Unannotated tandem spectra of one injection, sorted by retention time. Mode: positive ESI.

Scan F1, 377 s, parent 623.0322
top: 540.004; 623.032 | high: 477.985; 558.015 | mid: 289.930; 290.913; 291.926; 329.947; 331.943; 351.949; 393.963; 395.956; 413.971; 415.964; 455.982; 457.980; 475.989; 541.007

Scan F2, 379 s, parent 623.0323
top: 540.004; 623.032 | high: 477.986; 558.015 | mid: 125.962; 289.929; 331.943; 351.948; 393.963; 413.970; 415.966; 455.983; 457.979; 475.988; 541.003 | low: 329.945; 353.947; 373.954

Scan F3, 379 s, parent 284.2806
top: 284.280 | mid: 88.040; 102.058; 116.076 | low: 83.047; 130.092; 172.149

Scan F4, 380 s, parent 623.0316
top: 540.004; 623.032 | high: 477.985; 558.016 | mid: 289.930; 331.944; 351.950; 353.946; 393.963; 413.971; 415.967; 455.981; 457.978; 475.990; 541.007 | low: 125.962; 287.933; 373.953

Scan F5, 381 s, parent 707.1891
top: 707.189 | low: 311.281; 312.277; 353.256; 355.056; 357.059; 381.292; 537.471

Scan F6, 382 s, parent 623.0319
top: 540.004; 623.032 | high: 393.962; 477.984; 558.016 | mid: 269.921; 289.930; 331.943; 351.950; 413.969; 415.966; 455.982; 457.980; 475.988; 541.008 | low: 287.933; 290.913; 395.960

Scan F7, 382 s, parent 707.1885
top: 707.190 | low: 311.282; 355.060; 381.290; 537.488; 705.521

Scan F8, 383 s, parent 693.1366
top: 693.137 | high: 675.126; 676.127 | mid: 311.283; 677.125; 678.126 | low: 194.981; 195.989; 312.289; 523.461; 679.124

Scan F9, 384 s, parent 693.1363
top: 693.136 | high: 311.282; 675.127 | mid: 312.288; 676.126; 677.126; 678.121 | low: 194.980; 195.044; 309.265; 313.291; 381.294; 523.466; 679.133

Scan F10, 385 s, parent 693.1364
top: 693.139 | high: 311.282; 675.126; 676.126 | mid: 312.288; 677.125; 678.121 | low: 194.983; 420.982; 679.131; 691.428

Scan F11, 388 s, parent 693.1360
top: 311.282 | mid: 194.981; 312.287; 523.466; 675.130; 676.133; 693.134 | low: 309.259; 677.125

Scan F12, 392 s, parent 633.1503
top: 633.149 | mid: 223.043; 357.060 | low: 225.043; 226.028; 227.018; 284.996; 286.993; 299.048; 300.048; 301.047; 355.061; 356.058; 358.057; 360.021; 361.019; 371.094; 437.188

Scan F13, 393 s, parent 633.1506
top: 633.150 | mid: 355.060; 357.059 | low: 73.009; 223.045; 224.046; 225.036; 227.025; 284.996; 285.995; 286.995; 287.994; 299.050; 301.045; 356.061; 358.060; 361.016; 373.088

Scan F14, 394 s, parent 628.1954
top: 355.059 | high: 223.045; 225.025; 284.996; 299.050; 356.059 | mid: 224.044; 266.983; 281.036; 285.998; 297.063; 300.050; 357.057; 359.020; 360.020; 371.091; 372.092; 429.079

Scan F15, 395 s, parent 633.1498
top: 633.150 | mid: 223.044; 225.025; 355.059; 357.059 | low: 73.009; 167.031; 224.043; 285.999; 286.990; 299.051; 300.050; 301.050; 356.060; 358.058; 359.019; 361.023; 372.094

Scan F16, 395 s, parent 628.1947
top: 355.060 | high: 223.045; 225.023; 284.996; 299.048; 356.061; 359.020 | mid: 224.046; 266.983; 281.034; 285.996; 300.050; 301.045; 357.055; 360.020; 371.092; 372.096; 429.083

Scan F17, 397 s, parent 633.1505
top: 633.151 | mid: 223.046; 284.997; 300.047; 301.048; 355.059; 356.060; 357.059 | low: 167.031; 224.042; 225.045; 227.020; 268.979; 281.037; 286.993; 299.050; 358.060; 361.015

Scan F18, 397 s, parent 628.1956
top: 284.995; 355.059 | high: 223.043; 225.023; 299.050; 356.060; 357.059; 359.019 | mid: 73.009; 224.047; 266.983; 281.033; 286.001; 300.051; 341.007; 361.017; 371.094; 625.039

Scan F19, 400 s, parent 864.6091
top: 308.246; 368.270; 386.282 | high: 126.025; 144.038; 320.247; 548.340 | mid: 84.008; 96.010; 299.245; 309.250; 350.258; 351.262; 369.273; 387.285; 549.345; 565.516 | low: 550.344

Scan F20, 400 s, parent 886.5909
top: 886.593 | low: 570.327

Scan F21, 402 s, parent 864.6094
top: 386.282 | high: 126.025; 144.038; 308.247; 368.271; 387.284; 548.341 | mid: 84.007; 96.009; 309.250; 320.246; 350.257; 369.273; 549.342; 565.522 | low: 127.009; 550.348; 566.518

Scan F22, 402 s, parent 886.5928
top: 886.591 | low: 570.322; 883.416; 883.564

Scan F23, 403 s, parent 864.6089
top: 308.247; 386.282 | high: 126.025; 144.038; 368.270; 387.286; 548.340 | mid: 84.009; 309.249; 320.249; 350.256; 369.273; 549.344; 565.513 | low: 127.029; 162.049; 299.248; 351.265

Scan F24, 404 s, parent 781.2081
top: 781.210 | mid: 393.293; 413.261 | low: 194.980; 198.953; 481.428; 593.547; 594.545; 779.502

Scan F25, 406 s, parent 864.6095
top: 144.038; 308.245; 368.271; 386.281 | high: 126.026; 387.287; 548.342; 549.340 | mid: 84.007; 96.011; 127.008; 309.250; 320.249; 321.250; 350.264; 369.276; 388.287; 565.521

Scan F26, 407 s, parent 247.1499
top: 124.057 | high: 148.059 | mid: 107.029; 120.051; 154.048 | low: 70.029; 83.025; 125.060; 149.063; 165.089; 172.086; 189.091; 245.193

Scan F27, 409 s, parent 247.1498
top: 124.057 | mid: 107.029; 120.051; 125.060; 148.060; 154.047; 165.089 | low: 70.026; 98.026; 172.087

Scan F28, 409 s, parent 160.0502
top: 130.036 | high: 160.050 | mid: 115.023; 117.027; 131.039; 132.051; 143.044 | low: 142.039

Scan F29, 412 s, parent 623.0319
top: 540.003; 623.031 | high: 477.984; 558.015 | mid: 289.930; 331.943; 351.951; 393.963; 413.971; 415.965; 455.983; 457.977; 475.989; 541.007 | low: 352.934; 353.945; 373.956; 395.959

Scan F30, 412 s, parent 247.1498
top: 124.057 | mid: 107.028; 120.050; 148.060; 154.047; 165.088 | low: 83.024; 125.059; 149.064; 172.089

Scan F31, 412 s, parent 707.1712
top: 707.171 | mid: 299.049; 355.059; 356.061; 357.057; 361.015 | low: 223.044; 225.024; 284.997; 285.997; 286.991; 301.048; 311.287; 358.058; 359.019; 360.015; 373.088; 431.087

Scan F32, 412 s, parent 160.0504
top: 130.036 | mid: 115.023; 117.027; 118.034; 131.041; 132.051; 143.046; 160.049

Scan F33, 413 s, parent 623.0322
top: 540.004; 623.032 | high: 475.990; 477.984; 558.014 | mid: 269.923; 287.934; 289.929; 290.914; 331.943; 351.951; 353.946; 393.962; 413.970; 415.965; 455.982; 457.978; 541.008

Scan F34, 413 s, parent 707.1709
top: 707.171 | mid: 355.059; 357.059; 361.017 | low: 223.043; 225.039; 284.993; 286.992; 299.047; 300.049; 301.046; 341.006; 356.060; 358.060; 359.019; 360.019; 362.014; 431.083

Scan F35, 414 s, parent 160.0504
top: 130.036 | high: 143.045; 160.050 | mid: 103.022; 115.022; 117.026; 118.035; 131.040; 132.052; 142.038 | low: 144.050

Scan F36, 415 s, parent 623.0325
top: 540.004; 623.032 | high: 477.985; 558.014 | mid: 289.930; 290.914; 331.942; 351.952; 393.963; 413.970; 415.966; 455.983; 457.978; 475.989; 541.008 | low: 291.926; 329.947; 395.961

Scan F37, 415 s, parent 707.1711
top: 707.170 | mid: 299.052; 355.059; 356.063; 357.058; 361.017 | low: 167.029; 223.044; 224.045; 225.024; 286.994; 300.050; 301.047; 358.060; 359.018; 360.018; 373.090; 431.081

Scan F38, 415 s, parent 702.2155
top: 355.060 | high: 223.044; 225.024; 284.995; 299.048; 356.061; 359.019; 371.091 | mid: 167.030; 224.047; 281.037; 300.051; 341.008; 357.059; 360.018; 361.018; 429.081; 430.084

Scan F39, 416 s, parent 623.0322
top: 540.004; 623.031 | high: 477.985; 558.016 | mid: 269.922; 287.935; 289.929; 331.942; 351.951; 353.945; 393.963; 413.969; 415.967; 455.982; 457.977; 475.990; 541.006 | low: 290.914

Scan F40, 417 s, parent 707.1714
top: 707.169 | mid: 223.044; 299.050; 355.060; 357.057 | low: 126.028; 194.982; 284.994; 285.997; 286.994; 300.050; 301.050; 356.062; 359.017; 360.018; 361.016; 431.083; 537.487

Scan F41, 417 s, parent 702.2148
top: 355.060 | high: 144.038; 223.045; 284.995; 299.049; 356.062; 359.021; 386.281; 429.083 | mid: 126.025; 167.032; 225.024; 300.049; 341.007; 357.059; 360.020; 368.270; 371.091

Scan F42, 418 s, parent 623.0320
top: 540.004; 623.032 | high: 477.985; 558.016 | mid: 269.921; 289.930; 290.913; 331.942; 351.951; 373.958; 393.963; 413.970; 415.966; 455.982; 457.977; 475.990; 541.008 | low: 333.938

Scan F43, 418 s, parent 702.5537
top: 144.038 | high: 126.026; 308.246; 320.246; 368.269; 386.283 | mid: 84.008; 96.012; 194.979; 284.996; 299.048; 309.250; 321.248; 355.062; 356.059; 359.016; 369.277; 387.282

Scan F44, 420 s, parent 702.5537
top: 144.038 | high: 126.025; 308.247; 320.246; 368.270; 386.283 | mid: 84.009; 96.010; 145.042; 162.051; 194.981; 309.251; 321.252; 350.258; 369.274; 387.286 | low: 127.030; 299.246

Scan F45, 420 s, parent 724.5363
top: 724.536 | mid: 685.436; 686.438 | low: 408.265; 551.330; 551.504; 552.333; 607.388; 663.443; 722.514

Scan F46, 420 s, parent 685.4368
top: 685.440 | mid: 297.265; 311.280; 682.638 | low: 120.938; 283.248; 298.273; 312.286; 313.293; 355.060; 587.499

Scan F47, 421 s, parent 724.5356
top: 724.535 | high: 685.438 | mid: 686.441 | low: 408.269; 495.258; 551.328; 551.498; 607.388; 663.455; 687.438; 721.335

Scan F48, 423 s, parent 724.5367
top: 724.536 | mid: 685.436; 686.439 | low: 426.276; 495.256; 496.276; 551.320; 551.508; 552.333; 607.398; 663.460; 664.459; 687.444; 722.486

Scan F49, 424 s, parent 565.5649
top: 282.266; 310.299 | mid: 281.280; 283.269; 284.275; 299.291; 300.293; 309.314; 311.298; 327.328; 328.329; 565.562 | low: 109.070; 180.055; 184.871; 312.323

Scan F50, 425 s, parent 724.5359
top: 724.535 | high: 685.438 | mid: 495.258; 551.323; 607.388; 686.439 | low: 198.955; 408.258; 439.204; 496.270; 551.500; 608.397; 663.458; 687.450

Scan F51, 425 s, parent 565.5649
top: 282.266; 310.299 | high: 311.300 | mid: 281.282; 283.268; 284.284; 299.293; 300.297; 309.314; 327.325; 328.329 | low: 312.312; 565.568

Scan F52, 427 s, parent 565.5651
top: 282.266; 310.297 | mid: 281.282; 283.266; 299.291; 309.313; 311.304; 312.304; 327.325 | low: 80.912; 284.275; 310.261; 328.330; 565.557

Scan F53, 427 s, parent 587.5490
top: 587.547 | mid: 558.012; 585.441 | low: 162.883; 211.132; 237.088; 393.966; 437.187; 475.982

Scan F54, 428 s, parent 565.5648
top: 282.265; 310.298 | high: 311.301; 327.325 | mid: 281.281; 283.267; 284.277; 299.292; 309.314; 328.330; 565.567 | low: 109.069; 300.296; 312.316; 315.179; 563.341

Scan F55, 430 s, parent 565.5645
top: 282.265; 310.298 | high: 311.301 | mid: 281.282; 283.269; 299.293; 300.293; 309.313; 327.325; 328.331; 565.566 | low: 184.869; 284.279

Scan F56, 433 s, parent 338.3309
top: 97.030; 256.248; 338.332 | high: 88.042; 100.042; 303.290; 336.178

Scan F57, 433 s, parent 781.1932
top: 781.190 | mid: 122.067; 223.046; 284.995; 299.047; 300.050; 301.049; 355.060; 356.062; 357.058; 358.063; 359.020; 360.020; 361.014; 371.092; 372.091; 373.091; 431.079

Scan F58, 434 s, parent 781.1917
top: 781.189 | mid: 223.046; 225.026; 284.993; 299.048; 300.049; 301.048; 355.061; 356.062; 357.059; 359.018; 360.022; 361.016 | low: 224.046; 285.997; 286.994; 371.088; 431.080

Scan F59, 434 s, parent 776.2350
top: 355.059 | high: 223.045; 284.996; 299.049; 356.061; 359.019; 371.091; 429.081 | mid: 225.025; 281.037; 297.068; 300.051; 301.047; 341.007; 357.058; 360.020; 372.091; 430.083

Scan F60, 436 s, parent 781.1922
top: 781.191 | mid: 223.043; 284.997; 299.046; 300.050; 301.047; 355.061; 356.059; 357.058; 358.058; 360.018; 361.015; 373.089; 429.084; 431.079 | low: 73.007; 359.019; 371.093

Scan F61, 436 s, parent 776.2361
top: 355.061 | high: 223.044; 284.995; 299.049; 356.061; 357.058; 359.019; 371.093; 429.080 | mid: 194.981; 224.046; 225.027; 281.036; 300.050; 341.008; 360.021; 372.093; 415.027

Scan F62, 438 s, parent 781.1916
top: 781.190 | mid: 105.035; 223.045; 285.999; 299.050; 300.049; 355.060; 356.060; 357.056; 358.058; 359.026; 360.020; 361.014; 371.091; 430.083; 431.075; 607.397; 663.451

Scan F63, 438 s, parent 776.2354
top: 355.060 | high: 194.980; 223.046; 299.050; 356.062; 359.020 | mid: 225.025; 281.037; 284.994; 285.996; 341.007; 357.056; 360.019; 371.091; 372.092; 373.085; 429.077; 430.082

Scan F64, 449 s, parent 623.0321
top: 540.004; 623.032 | high: 477.984; 558.015 | mid: 269.922; 289.928; 290.916; 331.943; 351.950; 373.958; 393.963; 395.959; 413.970; 415.966; 455.983; 457.978; 475.989; 541.005

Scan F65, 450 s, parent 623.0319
top: 540.004; 623.032 | high: 393.962; 475.990; 477.985; 558.016 | mid: 287.933; 289.929; 329.948; 331.943; 351.950; 395.958; 413.969; 415.966; 455.982; 457.978; 541.007 | low: 353.947

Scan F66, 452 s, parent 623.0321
top: 540.003; 623.032 | high: 477.985; 558.014 | mid: 289.930; 331.944; 351.950; 393.963; 413.969; 415.967; 455.982; 457.977; 475.988; 541.006 | low: 287.935; 329.946; 353.944; 395.958

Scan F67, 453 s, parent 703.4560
top: 194.982; 703.457 | mid: 301.049; 509.452; 700.431 | low: 357.059; 371.154; 531.441; 532.438; 551.321; 671.376; 701.424

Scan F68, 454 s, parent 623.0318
top: 540.003; 623.032 | high: 477.984; 558.014 | mid: 287.934; 289.930; 331.943; 351.951; 393.963; 413.970; 415.965; 455.983; 457.976; 475.990; 541.004 | low: 290.915; 333.939; 353.947

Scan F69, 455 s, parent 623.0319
top: 540.004; 623.032 | high: 477.985; 558.014 | mid: 125.962; 269.921; 289.930; 331.941; 351.950; 373.953; 393.963; 413.971; 415.965; 455.982; 457.977; 475.990; 541.006 | low: 287.932

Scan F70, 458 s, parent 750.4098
top: 709.383 | high: 710.385; 711.381; 712.383 | low: 90.942; 579.536; 580.543; 693.349; 713.388; 750.411

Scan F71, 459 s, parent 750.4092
top: 709.384; 711.382 | high: 710.385 | mid: 712.381; 713.390 | low: 309.258; 579.546; 654.434; 693.347

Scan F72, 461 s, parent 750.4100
top: 709.381 | high: 710.387; 711.383 | mid: 712.387; 713.387 | low: 654.424; 666.429; 693.347; 695.353; 747.520

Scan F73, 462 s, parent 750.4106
top: 709.381 | high: 710.384; 711.382 | mid: 712.389 | low: 654.419; 694.353; 713.390; 750.416

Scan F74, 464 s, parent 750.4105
top: 709.383; 711.384 | high: 710.387 | mid: 712.383 | low: 693.364; 713.390

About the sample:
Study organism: Skin microbe isolates
Mass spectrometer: impact HD
Material: culture extract of skin isolate
Extract: SPE HLB, 100% MeOH elution
Setting: human skin isolate
Medium: TSB
Data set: Human Skin Microbiome Isolates
